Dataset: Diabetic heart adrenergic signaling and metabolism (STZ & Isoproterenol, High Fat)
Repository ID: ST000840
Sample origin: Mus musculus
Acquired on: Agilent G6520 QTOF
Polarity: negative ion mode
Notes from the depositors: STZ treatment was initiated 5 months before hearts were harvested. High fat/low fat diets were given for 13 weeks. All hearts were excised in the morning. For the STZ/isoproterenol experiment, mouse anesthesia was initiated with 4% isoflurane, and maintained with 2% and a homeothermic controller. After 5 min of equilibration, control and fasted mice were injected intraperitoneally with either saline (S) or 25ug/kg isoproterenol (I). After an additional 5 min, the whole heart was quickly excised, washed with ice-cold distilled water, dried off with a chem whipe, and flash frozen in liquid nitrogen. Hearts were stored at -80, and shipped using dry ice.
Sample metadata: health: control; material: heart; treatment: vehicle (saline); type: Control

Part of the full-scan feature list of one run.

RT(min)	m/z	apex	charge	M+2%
7.40	173.082	2.1e3	-	-
7.40	617.247	1.3e3	-	-
7.41	239.958	1.3e3	-	-
7.41	116.954	1.1e3	-	-
7.41	1102.977	9.9e2	-	-
7.43	855.553	1.0e3	-	-
7.43	832.525	8.2e2	-	-
7.45	139.975	1.0e3	-	-
7.45	157.076	8.3e2	-	-
7.48	599.471	1.1e3	-	-
7.51	329.222	1.4e3	-	-
7.51	176.034	1.4e3	-	-
7.51	585.282	8.9e2	1	-
7.51	653.219	8.6e2	-	-
7.54	670.557	1.5e3	-	-
7.54	802.526	1.4e3	-	-
7.54	635.183	1.4e3	-	-
7.54	248.959	1.0e3	-	-
7.54	849.522	9.2e2	-	-
7.56	684.573	1.0e3	-	-
7.56	832.543	1.0e3	-	-
7.56	538.488	9.0e2	-	-
7.59	483.096	1.8e3	-	-
7.59	848.530	1.3e3	-	-
7.59	671.558	8.4e2	-	-
7.61	329.227	1.3e3	-	-
7.61	636.187	9.3e2	-	-
7.61	271.082	8.5e2	-	-
7.63	128.026	2.0e3	-	-
7.63	247.030	1.3e3	-	-
7.63	309.263	8.7e2	-	-
7.64	907.499	1.8e3	1	-
7.64	165.042	1.1e3	-	-
7.64	253.205	8.9e2	-	-
7.66	172.947	2.1e3	-	-
7.66	154.937	1.3e3	-	-
7.66	766.514	7.9e2	-	-
7.68	258.906	1.2e3	-	-
7.68	576.462	9.0e2	-	-
7.68	196.064	8.8e2	-	-
7.68	878.558	8.7e2	-	-
7.69	571.265	4.2e3	1	-
7.69	280.224	2.0e3	-	-
7.69	171.096	1.4e3	-	-
7.69	791.523	8.7e2	-	-
7.69	803.530	8.3e2	-	-
7.69	562.492	8.0e2	-	-
7.71	120.034	1.6e3	-	-
7.71	668.548	1.6e3	-	-
7.71	134.051	1.5e3	-	-
7.71	142.042	1.2e3	-	-
7.71	258.909	1.1e3	-	-
7.71	206.002	8.8e2	-	-
7.71	847.621	8.4e2	-	-
7.73	441.113	3.4e3	1	-
7.73	575.458	3.4e3	-	-
7.73	256.223	1.7e3	-	-
7.73	164.025	1.2e3	-	-
7.73	657.552	1.1e3	-	-
7.73	271.085	9.9e2	-	-
7.73	824.536	8.1e2	-	-
7.78	596.501	3.8e3	1	-
7.78	115.068	2.8e3	-	-
7.78	820.503	1.5e3	-	-
7.78	136.000	8.1e2	-	-
7.79	149.051	3.0e3	1	-
7.79	599.207	1.6e3	-	-
7.79	848.518	1.5e3	-	-
7.79	823.509	9.9e2	-	-
7.81	443.111	1.6e3	-	-
7.81	562.488	1.1e3	1	-
7.83	232.989	9.5e2	-	-
7.83	248.961	8.4e2	-	-
7.84	600.212	1.1e3	1	-
7.84	833.546	9.5e2	-	-
7.84	208.059	9.0e2	-	-
7.86	172.088	1.9e3	-	-
7.86	872.536	9.9e2	-	-
7.86	203.091	9.5e2	-	-
7.86	191.009	8.1e2	-	-
7.89	764.485	3.4e3	-	-
7.89	896.558	2.4e3	1	-
7.91	170.072	1.3e3	-	-
7.91	201.135	8.9e2	-	-
7.91	862.532	8.6e2	-	-
7.91	804.529	8.1e2	-	-
7.93	822.509	3.0e3	-	-
7.93	759.488	1.9e3	1	-
7.93	122.959	1.2e3	-	-
7.94	832.545	1.7e3	-	-
7.94	806.513	1.1e3	-	-
7.94	669.552	7.9e2	-	-
7.96	407.136	1.0e3	-	-
7.96	780.496	8.3e2	-	-
7.98	171.093	2.0e3	-	-
7.98	147.040	1.6e3	-	-
7.99	871.534	2.9e3	-	-
7.99	303.218	1.0e3	-	-
7.99	765.492	9.8e2	-	-
7.99	381.356	8.8e2	-	-
